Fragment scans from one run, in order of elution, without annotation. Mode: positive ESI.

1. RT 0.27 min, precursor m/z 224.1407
<mz>74.958 77.040 90.906 91.054 92.058 93.069 94.072 95.049 102.047 102.951 103.058 105.052 115.963 119.076 120.057 121.068 122.034 122.049 135.045 149.017 164.073 165.032 165.056 166.058 178.971 192.988 213.903 215.024</mz>
<intensity>29 55 61 463 119 428 50 57 95 61 112 50 46 50 86 217 50 50 37 59 55 40 999 145 226 50 57 48</intensity>

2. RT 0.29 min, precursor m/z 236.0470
<mz>106.995 117.954 124.027 125.003 131.051 132.996 135.981 136.953 149.959 152.988 158.980 162.969 166.943 172.005 173.141 174.995 175.016 175.029 176.983 178.991 180.111 183.017 193.031 193.046 193.063 195.001 196.003 216.045</mz>
<intensity>530 185 123 475 173 117 197 351 185 351 382 142 142 142 197 136 259 160 999 142 173 173 166 179 173 204 191 154</intensity>

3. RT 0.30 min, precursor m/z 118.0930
<mz>90.894 105.043</mz>
<intensity>600 999</intensity>

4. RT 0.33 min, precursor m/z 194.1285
<mz>107.049 108.058 134.983 135.044 135.065 136.044 136.842 138.066 138.940 142.830 152.068 164.085 168.952 172.953</mz>
<intensity>607 176 79 999 170 312 51 505 57 62 159 62 74 142</intensity>

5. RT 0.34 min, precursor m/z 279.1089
<mz>88.966 114.982 118.936 118.943 130.979 133.953 135.946 136.958 149.023 150.027 153.956 158.974 162.968 175.975 176.985 177.010 177.992 178.999 194.995 196.005 197.043 201.046 202.999 205.016 205.033 219.052 236.034 238.045</mz>
<intensity>60 53 55 66 49 61 198 166 648 51 270 307 97 53 999 99 95 316 131 101 46 54 159 99 63 47 108 98</intensity>

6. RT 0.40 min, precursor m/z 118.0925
<mz>75.932 86.004 88.943</mz>
<intensity>321 999 856</intensity>

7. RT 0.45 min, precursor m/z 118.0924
<mz>74.938 91.879 105.040 114.984</mz>
<intensity>538 282 999 589</intensity>

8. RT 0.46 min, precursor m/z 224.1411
<mz>79.053 88.908 91.053 91.064 92.081 93.070 95.055 97.011 103.052 120.956 121.065 121.087 122.066 143.013 143.956 145.047 153.045 161.968 162.879 165.057 165.993 166.060 166.091 197.028 204.971 206.258 209.004 222.103</mz>
<intensity>154 105 740 285 94 390 109 90 94 109 661 128 105 90 49 105 120 75 60 999 71 131 146 90 94 60 56 120</intensity>

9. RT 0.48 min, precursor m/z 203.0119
<mz>84.958 84.973 96.978 102.969 104.963 105.955 108.976 124.898 125.960 130.981 131.978 132.995 136.955 137.953 141.959 145.985 147.008 148.978 148.988 152.986 158.974 162.965 173.119 174.004 177.978 180.976 181.016 181.950</mz>
<intensity>579 263 158 158 245 280 245 263 219 254 219 272 999 298 210 254 149 193 210 263 245 289 149 254 219 237 307 184</intensity>

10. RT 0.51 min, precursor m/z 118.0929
<mz>71.902 101.942 107.862</mz>
<intensity>176 999 323</intensity>

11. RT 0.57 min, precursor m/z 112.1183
<mz>82.014 84.080 85.085 85.093 87.022 88.044 89.046 91.045 92.049 95.061 97.050 97.061 98.048 98.060 99.029 100.052 103.052 104.058 110.070 112.114</mz>
<intensity>54 228 129 58 77 459 203 449 81 54 999 135 288 60 230 222 83 60 54 536</intensity>

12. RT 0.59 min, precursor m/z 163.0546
<mz>81.032 82.066 84.960 85.054 86.056 88.065 88.955 91.053 99.030 102.969 105.041 106.065 110.072 117.042 118.042 121.966 124.067 130.983 135.049 136.959 137.054 144.981 145.030 150.956 151.046 153.007 157.092 163.057</mz>
<intensity>203 216 999 175 182 230 182 358 182 155 277 216 169 324 175 304 243 196 243 169 189 155 162 216 175 243 243 175</intensity>

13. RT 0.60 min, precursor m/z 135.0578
<mz>82.940 88.076 96.032 96.041 97.081 98.007 98.063 98.092 99.031 100.028 105.040 108.069 110.080 114.045 115.041 115.089 115.105 115.981 116.070 117.073 118.077 122.075 122.903 123.051 131.170</mz>
<intensity>46 50 45 54 50 38 31 26 35 29 422 41 39 83 51 31 34 26 999 208 22 43 18 37 17</intensity>

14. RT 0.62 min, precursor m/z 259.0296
<mz>84.049 84.080 84.962 113.962 130.066 132.071 144.064 147.075 162.999 169.102 173.123 176.983 177.979 179.021 181.098 186.123 190.058 201.073 202.058 218.980 222.078 239.070 244.129 244.169 249.105 257.183 257.200 257.203</mz>
<intensity>140 435 155 135 145 140 155 385 145 265 150 185 260 150 160 230 170 689 999 145 145 190 445 140 155 230 509 405</intensity>

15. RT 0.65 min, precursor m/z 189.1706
<mz>84.080 84.107 85.064 85.084 130.086 131.087 144.139 144.150 155.115</mz>
<intensity>999 18 16 94 454 17 72 15 12</intensity>

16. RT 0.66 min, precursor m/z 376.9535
<mz>122.924 123.928 124.923 181.961 199.110 199.127 201.131 206.884 206.905 208.883 208.970 209.009 210.016 211.005 212.852 213.075 231.986 232.001 233.980 247.909 290.846 291.984 292.840 292.857 292.961 292.977 333.858 375.110</mz>
<intensity>356 27 65 43 20 36 32 261 22 82 251 999 72 73 30 26 109 34 25 46 41 27 23 20 24 25 20 29</intensity>

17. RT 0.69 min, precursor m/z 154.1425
<mz>81.043 82.050 82.054 82.056 83.060 93.045 95.060 95.073 96.057 96.066 96.086 98.979 98.995 108.069 109.072 110.011 110.071 122.071 122.080 122.091 125.052 136.084 136.100 137.094 137.106 137.108 140.057 152.120</mz>
<intensity>26 36 72 46 139 162 999 188 55 101 25 27 57 74 40 28 577 224 69 55 25 28 38 262 146 112 25 58</intensity>

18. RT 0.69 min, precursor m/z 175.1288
<mz>84.082 87.093 88.986 97.073 98.062 98.077 99.019 99.045 102.092 106.985 112.089 113.068 114.050 114.071 114.102 116.071 116.100 117.071 117.080 130.098 131.088 131.101 132.064 141.065 157.084 158.086 158.095 158.107</mz>
<intensity>34 37 28 40 26 26 38 35 37 34 133 61 26 38 31 999 36 26 37 941 43 74 25 56 25 65 94 25</intensity>

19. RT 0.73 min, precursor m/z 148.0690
<mz>84.045 85.029 85.048 102.055 130.050 130.073</mz>
<intensity>999 25 63 105 130 12</intensity>

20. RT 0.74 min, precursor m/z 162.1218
<mz>85.028 86.034 86.061 102.091 103.039 103.060 103.094 104.043 144.063 160.095</mz>
<intensity>338 11 17 485 999 43 52 144 19 21</intensity>

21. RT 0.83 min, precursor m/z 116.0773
<mz>98.059 98.077 99.911 105.944</mz>
<intensity>999 970 171 571</intensity>

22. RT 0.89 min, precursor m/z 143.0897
<mz>82.055 83.060 84.044 84.077 84.086 86.060 88.040 95.059 97.076 98.063 98.081 101.071 116.969 118.941 136.951</mz>
<intensity>12 31 21 29 14 34 27 11 999 22 84 56 10 13 22</intensity>

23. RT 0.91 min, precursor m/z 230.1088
<mz>80.050 82.061 84.084 86.065 88.037 96.082 100.024 110.060 127.033 127.045 128.035 128.068 129.028 132.959 140.070 142.089 144.066 158.084 168.068 171.023 172.060 184.079 186.077 186.095 186.105 187.079 213.106 230.110</mz>
<intensity>17 18 13 25 14 49 34 18 241 40 38 22 22 12 42 65 81 68 21 16 421 16 999 130 139 48 22 38</intensity>

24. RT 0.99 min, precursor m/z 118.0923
<mz>98.054 102.055 104.107 105.038 110.019 116.108</mz>
<intensity>799 942 314 999 970 770</intensity>

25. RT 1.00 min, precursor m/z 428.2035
<mz>97.029 99.059 116.070 128.071 130.048 136.061 137.064 161.031 175.019 177.000 182.086 192.134 195.002 195.013 204.958 230.102 245.093 248.114 248.134 266.124 274.111 292.023 293.011 299.090 348.071 390.136 410.166 411.171</mz>
<intensity>109 36 52 55 57 999 46 34 64 61 52 34 44 50 34 140 36 522 75 114 41 46 117 42 219 47 487 48</intensity>

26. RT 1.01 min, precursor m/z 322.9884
<mz>105.931 112.051 118.945 130.050 134.974 147.939 151.976 160.953 160.990 161.958 162.971 175.939 176.994 177.955 177.990 203.971 205.952 205.974 205.986 206.958 223.964 231.964 232.974 250.984 259.961 277.970 306.135 321.099</mz>
<intensity>264 909 220 332 496 177 375 410 279 164 217 282 164 906 850 999 714 279 534 438 375 506 261 245 186 726 174 189</intensity>

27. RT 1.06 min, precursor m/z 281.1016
<mz>86.058 98.057 99.040 121.028 128.036 136.955 144.005 144.082 147.064 149.027 150.032 153.956 176.986 178.996 179.021 184.097 201.044 206.053 218.070 219.054 238.048 240.096 245.045 245.063 255.010 262.123 279.090 279.136</mz>
<intensity>112 94 103 315 256 268 100 156 195 307 147 312 180 124 121 109 165 103 130 245 209 109 124 121 177 141 999 121</intensity>

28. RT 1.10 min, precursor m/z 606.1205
<mz>97.027 136.860 148.057 152.057 153.058 153.065 168.072 186.072 203.984 204.083 204.094 261.114 263.123 282.073 325.040 337.112 348.882 359.193 416.658 443.032 443.989 444.004 444.032 444.067 444.096 444.125 445.025 446.039</mz>
<intensity>27 69 26 999 43 54 27 38 26 83 105 26 39 48 75 40 23 23 27 26 26 33 744 68 26 26 34 30</intensity>

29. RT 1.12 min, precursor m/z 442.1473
<mz>97.028 98.032 113.035 118.032 118.085 118.107 118.116 119.090 151.058 153.044 213.017 213.047 261.073 308.092 310.100 325.044 325.071 326.050 326.068 327.053 379.142 380.143 397.153 398.160 399.157 399.978 422.167 440.172</mz>
<intensity>389 58 23 15 999 26 25 67 36 17 139 17 16 23 14 272 31 31 16 15 70 15 147 23 23 15 16 16</intensity>

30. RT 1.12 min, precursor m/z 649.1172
<mz>97.028 113.037 114.063 118.088 153.064 174.079 190.994 194.027 213.015 217.077 226.114 227.068 238.037 253.071 288.113 312.809 324.941 325.044 325.087 326.047 326.067 326.082 326.162 327.047 368.082 532.028 537.955 621.977</mz>
<intensity>480 19 21 37 23 21 23 18 84 18 24 29 29 19 19 20 19 999 66 152 45 39 19 77 19 21 19 21</intensity>

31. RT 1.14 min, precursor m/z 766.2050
<mz>97.028 118.085 172.049 213.017 244.129 260.113 271.107 286.053 325.043 341.991 350.026 364.112 397.150 398.160 410.909 420.011 424.490 428.028 438.156 441.143 442.124 442.965 443.127 570.122 573.134 647.064 649.083 650.075</mz>
<intensity>510 422 59 95 69 62 55 53 603 57 62 64 181 81 57 55 62 79 115 239 999 53 188 65 59 77 372 72</intensity>

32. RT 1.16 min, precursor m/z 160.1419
<mz>75.059 84.044 85.083 89.942 98.982 100.889 101.059 101.098 101.972 106.989 112.078 114.084 116.070 116.156 116.970 117.959 118.946 121.064 133.994 150.956 158.102</mz>
<intensity>29 441 63 75 70 53 999 36 29 70 126 46 126 27 48 51 68 61 48 73 693</intensity>

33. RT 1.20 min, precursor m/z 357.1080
<mz>121.076 126.040 127.030 136.062 141.010 151.035 167.071 185.099 194.052 194.086 201.097 202.063 207.056 208.065 227.016 253.063 254.065 254.083 267.140 295.083 295.123 297.057 312.139 313.098 313.116 313.138 314.130 339.116</mz>
<intensity>77 79 108 70 83 58 68 102 73 70 62 57 289 103 81 355 166 77 68 215 135 108 999 259 74 378 84 76</intensity>

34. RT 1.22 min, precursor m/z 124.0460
<mz>73.054 78.030 78.040 78.057 79.045 80.050 84.087 96.043 99.889</mz>
<intensity>53 256 128 144 166 999 299 401 43</intensity>

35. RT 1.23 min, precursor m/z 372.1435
<mz>118.089 126.020 165.076 170.127 182.073 184.081 195.059 202.093 209.036 223.055 236.083 262.112 262.126 269.058 269.096 271.050 295.115 310.119 310.124 311.118 311.129 328.134 328.154 328.175 328.192 329.136 330.123 330.131</mz>
<intensity>40 40 52 59 41 39 49 43 56 276 49 84 72 56 60 60 44 271 276 122 128 999 167 56 104 132 106 127</intensity>

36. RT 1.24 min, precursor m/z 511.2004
<mz>109.040 129.066 138.053 147.097 162.019 170.126 179.041 179.057 187.050 189.120 194.049 201.022 202.048 219.136 227.107 233.061 255.015 307.990 308.083 308.096 364.114 364.157 365.118 389.049 399.976 421.003 436.137 509.221</mz>
<intensity>232 218 999 246 232 232 317 387 366 908 218 310 317 232 253 331 218 281 366 676 640 387 612 225 246 246 246 246</intensity>

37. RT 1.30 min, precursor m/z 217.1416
<mz>84.964 112.064 112.077 114.089 115.085 116.069 117.934 118.941 132.994 133.168 136.948 136.989 137.072 140.077 158.081 158.092 158.117 158.973 159.078 159.997 175.122 175.136 176.123 176.988 177.968 177.990 183.981 201.085</mz>
<intensity>145 140 376 328 463 290 174 150 497 145 140 135 159 135 762 603 150 328 212 140 280 280 256 999 135 140 135 179</intensity>

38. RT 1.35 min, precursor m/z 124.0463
<mz>78.033 78.045 79.041 80.049 81.053 94.066 96.045 106.028 111.030 122.024</mz>
<intensity>313 49 66 999 99 26 461 48 29 39</intensity>

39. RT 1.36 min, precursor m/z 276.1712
<mz>84.044 85.050 100.075 108.082 112.076 118.942 129.102 130.051 130.086 130.101 130.109 132.997 136.073 136.948 147.110 148.989 153.103 158.975 176.985 194.995 195.113 202.997 236.035 240.133 241.126 258.143 259.129 259.144</mz>
<intensity>316 81 392 88 332 121 999 127 115 76 98 82 95 99 200 133 196 261 868 95 845 105 85 230 131 367 282 161</intensity>

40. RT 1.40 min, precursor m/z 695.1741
<mz>136.062 137.065 348.028 348.071 348.136 348.159 348.180 349.073 349.107 350.070</mz>
<intensity>448 44 11 999 31 16 11 150 12 27</intensity>

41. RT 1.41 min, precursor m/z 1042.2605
<mz>136.062 136.076 348.070 348.102 348.141 349.073 349.101 350.071 695.135 695.184 695.191 695.198 696.132 697.151</mz>
<intensity>42 12 999 77 15 131 11 19 193 17 25 16 73 13</intensity>

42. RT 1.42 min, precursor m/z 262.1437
<mz>103.035 127.039 136.062 137.043 141.960 145.968 148.967 153.965 158.972 158.986 159.969 163.977 164.069 167.971 169.058 170.086 171.974 172.996 176.986 185.985 196.013 200.089 200.978 207.996 216.125 226.942 228.993 230.102</mz>
<intensity>225 721 845 272 414 177 177 201 230 272 798 301 183 248 177 325 195 225 999 307 201 296 177 349 337 313 189 225</intensity>

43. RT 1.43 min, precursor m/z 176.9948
<mz>78.051 78.999 80.050 84.045 86.028 86.063 89.035 91.054 94.064 97.003 104.052 106.067 107.048 107.992 121.077 122.072 122.088 130.056 132.004 136.955 138.088 151.007 156.035 158.086 159.088 159.098 160.072 165.038</mz>
<intensity>121 177 177 99 127 232 160 287 353 99 121 171 160 144 999 287 182 260 149 188 138 110 160 116 149 121 127 138</intensity>

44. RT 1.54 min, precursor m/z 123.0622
<mz>78.034 79.041 80.050 81.053 84.080 95.059 96.044 97.049 105.045 106.030 106.049 111.029 121.030</mz>
<intensity>157 42 999 154 10 16 220 23 82 53 15 16 11</intensity>

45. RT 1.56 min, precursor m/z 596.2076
<mz>84.082 89.935 97.026 128.042 136.064 137.064 152.057 153.054 164.060 175.025 189.064 198.010 203.078 217.016 232.103 233.115 274.110 284.124 287.025 358.051 364.067 364.093 364.116 364.144 365.067 372.170 407.670 482.192</mz>
<intensity>31 41 44 33 33 36 616 110 42 33 34 37 33 31 37 260 35 53 35 39 999 63 37 53 109 34 48 33</intensity>

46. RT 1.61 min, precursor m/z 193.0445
<mz>77.040 81.034 84.081 87.007 105.088 107.049 107.057 110.884 111.008 112.016 115.000 123.964 126.058 129.018 129.883 130.025 130.043 135.038 135.049 139.003 139.030 139.856 140.008 149.115 157.011 164.034 178.101 189.078</mz>
<intensity>27 34 32 159 31 50 28 25 892 35 28 32 25 999 27 114 31 76 97 743 30 25 97 28 178 35 29 25</intensity>

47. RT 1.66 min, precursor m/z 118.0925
<mz>88.044 89.024 103.063</mz>
<intensity>999 631 972</intensity>

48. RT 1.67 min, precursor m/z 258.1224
<mz>84.044 85.049 86.051 90.947 101.078 102.059 129.065 129.081 130.050 130.082 131.052 141.959 147.076 147.087 147.090 159.076 159.964 159.973 167.080 167.097 176.105 185.982 195.077 213.090 223.072 223.086 241.081 241.123</mz>
<intensity>999 35 19 28 30 42 238 72 566 21 66 25 136 51 29 37 32 21 105 30 26 38 167 82 161 25 329 20</intensity>

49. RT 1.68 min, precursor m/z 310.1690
<mz>84.043 92.050 93.056 94.064 104.049 105.055 109.077 121.075 122.078 130.047 130.068 175.087 186.106 187.088 220.106 221.082 221.100 232.107 233.091 233.115 238.122 238.134 238.155 239.121 250.118 250.132 250.145 251.122</mz>
<intensity>218 85 77 63 230 52 104 999 101 125 61 185 81 127 147 50 64 746 106 112 240 69 56 56 305 61 78 90</intensity>

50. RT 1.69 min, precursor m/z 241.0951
<mz>84.045 85.045 86.058 118.937 121.085 125.023 125.064 125.963 126.018 127.008 130.049 137.964 138.056 145.968 147.090 151.970 152.032 156.994 167.109 177.062 178.091 179.038 180.970 182.039 186.103 188.927 212.094 234.950</mz>
<intensity>999 268 244 227 219 325 260 235 187 195 885 235 252 211 252 187 252 203 227 235 292 211 252 203 227 374 211 187</intensity>

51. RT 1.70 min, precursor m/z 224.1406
<mz>77.040 84.045 90.015 91.054 93.071 95.047 103.052 108.043 109.075 110.067 115.089 119.047 121.064 130.050 135.043 143.044 149.019 151.074 152.079 164.071 165.056 166.066 167.081 176.070 196.981 205.064 209.062 224.143</mz>
<intensity>120 259 128 635 608 180 143 229 98 98 94 94 559 98 184 113 101 105 109 116 999 146 94 98 109 113 101 244</intensity>
